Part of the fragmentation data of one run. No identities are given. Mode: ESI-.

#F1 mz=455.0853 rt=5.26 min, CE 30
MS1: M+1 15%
57.0349=20; 173.0214=69; 231.0361=100

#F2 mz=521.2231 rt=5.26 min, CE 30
477.2167=33; 485.2221=50; 485.2438=100; 485.2665=100

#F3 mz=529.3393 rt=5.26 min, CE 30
485.2885=100

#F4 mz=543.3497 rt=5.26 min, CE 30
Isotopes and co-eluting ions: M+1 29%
499.3055=33; 499.3387=100

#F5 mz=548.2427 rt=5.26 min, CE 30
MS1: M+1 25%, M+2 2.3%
61.9895=82; 285.0507=36; 485.2387=82; 485.2587=100

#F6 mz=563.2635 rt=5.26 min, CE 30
519.2286=19; 533.2460=39; 563.2689=100

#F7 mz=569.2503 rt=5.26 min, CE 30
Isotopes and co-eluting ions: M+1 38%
569.2534=100

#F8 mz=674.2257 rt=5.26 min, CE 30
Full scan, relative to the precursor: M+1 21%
569.2463=100

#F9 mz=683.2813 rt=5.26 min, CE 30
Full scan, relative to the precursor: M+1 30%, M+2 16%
595.2604=100; 595.2895=25; 623.2756=26

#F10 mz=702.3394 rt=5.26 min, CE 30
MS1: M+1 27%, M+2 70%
672.3271=14; 702.3433=100

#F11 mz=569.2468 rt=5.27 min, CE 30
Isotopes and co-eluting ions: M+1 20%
281.1539=1; 506.2190=1; 569.2509=100

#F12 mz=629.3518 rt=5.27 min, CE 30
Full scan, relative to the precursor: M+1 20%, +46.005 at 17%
243.1377=1; 444.2453=4; 569.2804=1; 585.3668=1; 611.3297=1; 629.3536=100

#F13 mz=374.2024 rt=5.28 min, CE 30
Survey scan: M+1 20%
61.9899=33; 144.1215=25; 156.1107=17; 186.1312=28; 227.1400=42; 245.1506=32; 258.1895=100; 270.1805=34; 287.1807=82; 344.1874=38; 344.2070=26; 374.2010=27

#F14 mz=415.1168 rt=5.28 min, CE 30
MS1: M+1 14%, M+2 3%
61.9887=100; 166.0856=4; 237.0830=4; 267.0950=2; 279.1672=5; 281.1069=3; 380.1859=2; 397.2110=5

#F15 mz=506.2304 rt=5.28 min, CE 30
126.0506=49; 164.0384=37; 223.1090=14; 428.9245=100; 462.2127=93; 488.2256=64

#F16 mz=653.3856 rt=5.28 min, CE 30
242.1562=10; 653.3895=100

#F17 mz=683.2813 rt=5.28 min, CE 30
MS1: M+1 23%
595.2657=41; 595.2885=18; 611.2659=32; 623.2587=4; 665.2349=8; 665.2603=4; 665.2875=51; 683.2900=100

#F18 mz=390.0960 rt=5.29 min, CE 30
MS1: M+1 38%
83.0124=37; 149.0443=100; 163.0157=52

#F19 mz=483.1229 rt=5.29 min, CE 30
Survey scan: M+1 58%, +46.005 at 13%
141.0260=9; 483.1243=100

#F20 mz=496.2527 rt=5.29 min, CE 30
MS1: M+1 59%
61.9905=17; 154.0629=72; 452.2151=62; 452.2353=100

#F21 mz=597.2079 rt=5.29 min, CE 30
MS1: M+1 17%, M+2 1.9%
141.0102=2; 150.0544=5; 182.0937=5; 226.0712=2; 244.0825=100

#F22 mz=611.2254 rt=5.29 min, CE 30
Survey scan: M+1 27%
150.0589=8; 244.0845=100; 611.2311=2

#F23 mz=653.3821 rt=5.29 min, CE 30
653.3871=100; 653.4146=26

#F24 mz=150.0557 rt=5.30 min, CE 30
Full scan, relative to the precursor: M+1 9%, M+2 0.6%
121.0366=100

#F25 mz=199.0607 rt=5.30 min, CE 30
56.9815=52; 59.0177=53; 100.9727=70; 116.9255=100; 116.9483=50

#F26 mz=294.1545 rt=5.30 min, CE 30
59.0150=100; 89.0284=16; 97.0299=72; 109.0308=47; 193.0711=55

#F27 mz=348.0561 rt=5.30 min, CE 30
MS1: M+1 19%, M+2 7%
42.9999=21; 64.9513=25; 114.0160=7; 114.0250=7; 120.9735=14; 123.0599=35; 138.9889=63; 150.0499=15; 167.0511=16; 175.0247=25; 190.0500=56; 193.0373=74; 193.0486=18; 201.0218=9; 208.0624=100; 219.0359=37; 226.0728=66; 227.0841=47; 234.0639=39; 237.0471=92; 237.0602=68; 251.0234=30; 252.0628=85; 271.0071=10; 271.0274=67; 286.0364=11; 315.0312=34

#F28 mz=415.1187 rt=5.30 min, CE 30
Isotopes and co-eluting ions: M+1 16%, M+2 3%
59.0147=5; 61.9881=100; 197.0937=7

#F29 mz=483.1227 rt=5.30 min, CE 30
483.1189=100; 483.1401=46

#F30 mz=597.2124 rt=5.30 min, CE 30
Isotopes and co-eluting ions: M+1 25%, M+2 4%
150.0569=3; 244.0826=100

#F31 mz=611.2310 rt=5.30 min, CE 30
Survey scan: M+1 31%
150.0639=6; 200.0966=4; 244.0837=100

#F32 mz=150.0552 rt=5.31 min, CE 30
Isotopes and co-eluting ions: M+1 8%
121.0289=100

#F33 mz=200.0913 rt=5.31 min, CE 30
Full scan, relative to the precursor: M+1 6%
99.0094=100

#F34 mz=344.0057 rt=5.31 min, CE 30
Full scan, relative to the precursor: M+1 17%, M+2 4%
72.9969=15; 98.0302=17; 99.9254=12; 100.9328=69; 116.9280=19; 166.0501=7; 183.0509=31; 223.0133=17; 248.9758=100; 264.0003=84; 282.0260=48; 282.0343=58

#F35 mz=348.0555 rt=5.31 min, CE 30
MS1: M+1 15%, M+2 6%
42.9987=9; 120.9741=10; 138.9858=22; 149.0517=18; 150.0527=16; 155.0280=4; 167.0537=32; 175.0253=19; 190.0535=40; 193.0305=4; 193.0480=26; 201.0293=4; 208.0643=100; 219.0359=13; 226.0708=22; 234.0511=13; 237.0400=18; 237.0499=29; 252.0692=28; 252.9956=32; 268.0294=14; 271.0100=19; 271.0378=19; 315.0206=15

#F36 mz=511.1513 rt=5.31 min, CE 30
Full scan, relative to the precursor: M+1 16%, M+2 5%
150.0550=6; 182.0787=3; 200.0934=6; 208.0605=4; 226.0771=5; 244.0806=100; 248.0580=9; 265.1430=12; 266.0568=8; 266.1506=11; 511.1532=35

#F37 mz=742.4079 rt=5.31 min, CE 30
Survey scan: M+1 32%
385.2242=1; 698.3526=3; 698.3880=14; 742.4075=100

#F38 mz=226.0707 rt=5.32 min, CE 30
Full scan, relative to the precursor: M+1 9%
150.0528=100

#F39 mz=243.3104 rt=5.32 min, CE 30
59.0160=100; 116.9488=94

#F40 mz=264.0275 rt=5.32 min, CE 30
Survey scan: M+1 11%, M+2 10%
166.0547=100

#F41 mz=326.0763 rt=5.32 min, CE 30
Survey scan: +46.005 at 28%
74.0086=100; 150.0505=71; 248.0580=61; 264.0224=94

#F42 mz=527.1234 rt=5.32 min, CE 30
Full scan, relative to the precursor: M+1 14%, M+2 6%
142.0867=7; 150.0533=16; 150.0612=5; 200.0917=11; 244.0796=100

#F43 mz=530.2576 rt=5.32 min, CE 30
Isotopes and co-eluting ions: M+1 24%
285.0944=7; 486.2255=15; 500.2325=9; 530.2584=100

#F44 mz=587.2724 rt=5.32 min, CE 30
557.2435=4; 557.2650=2; 569.2912=6; 587.2750=100

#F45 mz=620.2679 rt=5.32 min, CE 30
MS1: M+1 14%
424.0277=12; 590.2402=52; 590.2576=35; 590.2761=10; 620.2732=100

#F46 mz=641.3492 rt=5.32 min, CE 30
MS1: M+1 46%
458.2343=10; 470.2665=8; 537.2956=15; 579.3132=56; 597.3281=100; 597.3677=18; 623.3304=12; 641.3527=47

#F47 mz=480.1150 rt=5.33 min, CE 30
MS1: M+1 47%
65.9997=30; 136.0419=8; 164.0358=8; 194.0455=32; 194.0632=9; 197.0868=4; 241.0759=16; 244.0845=11; 320.0021=18; 392.1403=100; 417.9604=15; 418.1169=37; 436.1311=97; 436.7695=16

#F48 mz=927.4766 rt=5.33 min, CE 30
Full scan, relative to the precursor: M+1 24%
186.0835=1; 883.4518=11; 927.4848=100

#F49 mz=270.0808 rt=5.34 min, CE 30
70.0287=23; 141.1015=100; 141.1132=29; 183.1252=70

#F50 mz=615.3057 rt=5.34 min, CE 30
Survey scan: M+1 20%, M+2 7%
418.8790=2; 485.2073=7; 571.2866=100

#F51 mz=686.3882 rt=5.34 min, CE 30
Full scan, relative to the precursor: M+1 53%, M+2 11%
242.1455=10; 642.3674=100; 668.3915=11

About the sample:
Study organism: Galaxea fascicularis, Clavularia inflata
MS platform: ABI Sciex 6600 TripleTOF
Sample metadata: material: whole coral holobiont; time: 72 h; method: HILIC, negative mode; treatment: control (27 °C); chromatography: HILIC; ACQUITY UPLC BEH Amide (100 x 2.1mm,1.7um)
Project: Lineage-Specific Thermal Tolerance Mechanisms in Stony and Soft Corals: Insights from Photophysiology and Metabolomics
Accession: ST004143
